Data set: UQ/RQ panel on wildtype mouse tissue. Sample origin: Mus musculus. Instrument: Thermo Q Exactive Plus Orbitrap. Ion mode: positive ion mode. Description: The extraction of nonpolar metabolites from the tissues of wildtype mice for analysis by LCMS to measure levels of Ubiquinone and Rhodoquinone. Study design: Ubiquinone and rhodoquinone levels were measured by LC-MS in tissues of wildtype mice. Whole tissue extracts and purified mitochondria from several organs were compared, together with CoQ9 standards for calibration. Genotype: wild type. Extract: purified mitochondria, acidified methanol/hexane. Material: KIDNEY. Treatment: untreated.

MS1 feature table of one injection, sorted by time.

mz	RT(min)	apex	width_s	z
940.530	10.01	1.3e5	3	-
922.723	10.01	8.0e4	2	-
826.559	10.01	6.5e4	3	1
960.506	10.01	6.4e4	2	-
919.547	10.01	9.3e4	3	-
927.497	10.01	9.3e4	2	-
994.572	10.01	6.6e4	3	1
845.542	10.01	6.3e4	2	-
969.559	10.01	6.1e4	2	-
799.065	10.01	4.4e4	2	-
920.473	10.01	4.4e4	1	-
822.059	10.01	4.1e4	1	-
872.534	10.01	1.5e5	4	1
824.543	10.01	1.4e5	2	1
800.555	10.01	8.1e4	4	-
946.480	10.01	7.1e4	2	1
992.553	10.01	6.4e4	3	1
798.052	10.01	3.9e4	1	-
896.550	10.02	1.5e5	2	1
850.555	10.02	1.3e5	1	-
966.538	10.02	1.3e5	4	-
955.527	10.02	1.0e5	3	-
879.491	10.02	9.4e4	2	-
852.452	10.02	8.8e4	1	-
822.593	10.02	7.9e4	3	-
849.539	10.02	7.7e4	1	-
903.487	10.02	7.3e4	2	-
888.433	10.02	6.4e4	5	-
855.577	10.02	6.0e4	1	-
952.579	10.02	5.8e4	1	-
803.553	10.02	4.9e4	1	-
921.465	10.02	4.7e4	1	-
878.472	10.02	1.4e5	2	-
880.483	10.02	9.9e4	2	-
908.511	10.02	9.4e4	4	-
913.590	10.02	8.6e4	4	-
894.534	10.02	7.1e4	2	-
926.565	10.02	7.0e4	1	-
843.580	10.02	5.0e4	2	-
920.457	10.02	4.7e4	1	-
923.724	10.02	4.1e4	4	-
884.545	10.02	1.4e5	2	-
826.575	10.02	6.8e4	1	-
903.466	10.02	6.8e4	1	-
853.477	10.02	5.5e4	1	-
801.548	10.02	4.2e4	3	-
968.558	10.02	1.2e5	3	-
942.510	10.02	7.8e4	2	-
924.553	10.02	7.5e4	2	-
952.567	10.02	6.4e4	1	-
842.595	10.03	1.0e5	3	-
740.797	10.03	4.7e4	1	-
948.740	10.03	4.0e4	5	-
922.721	10.03	7.8e4	3	-
855.566	10.03	6.4e4	4	-
941.490	10.03	1.1e5	17	-
890.586	10.03	5.7e4	2	-
967.512	10.04	5.0e4	1	-
907.607	10.04	9.8e4	1	-
926.554	10.04	6.5e4	1	-
870.455	10.04	4.5e4	1	-
947.496	10.04	4.3e4	2	-
902.568	10.04	1.5e5	8	1
927.743	10.04	7.4e4	1	-
878.569	10.04	5.1e4	1	-
885.552	10.04	1.5e5	18	1
779.590	10.04	1.0e5	1	-
854.572	10.05	1.1e5	5	-
924.544	10.05	4.1e4	1	-
927.521	10.05	9.2e4	1	-
851.486	10.05	7.1e4	2	-
868.446	10.05	7.0e4	2	-
861.540	10.05	6.9e4	2	-
927.760	10.05	5.4e4	1	-
898.527	10.05	5.2e4	1	-
925.516	10.05	1.2e5	4	-
942.492	10.05	7.0e4	3	-
923.498	10.05	4.2e4	2	-
894.523	10.05	5.3e4	1	-
884.522	10.06	1.3e5	12	-
605.547	10.06	7.6e4	16	-
826.478	10.06	6.0e4	2	1
921.489	10.06	4.7e4	3	-
945.491	10.06	4.3e4	1	-
849.568	10.06	6.6e4	2	-
803.474	10.06	5.4e4	1	-
863.562	10.06	4.3e4	1	-
794.475	10.06	4.1e4	1	-
949.524	10.06	6.6e4	3	-
896.481	10.06	5.4e4	1	-
778.466	10.06	1.2e5	2	1
799.537	10.06	1.0e5	5	-
926.531	10.06	8.5e4	2	-
847.548	10.06	7.3e4	3	-
822.589	10.06	6.8e4	3	-
897.490	10.06	6.3e4	4	-
874.724	10.06	6.3e4	6	-
913.569	10.06	6.1e4	4	-
850.477	10.07	1.4e5	16	-
874.495	10.07	8.4e4	1	1
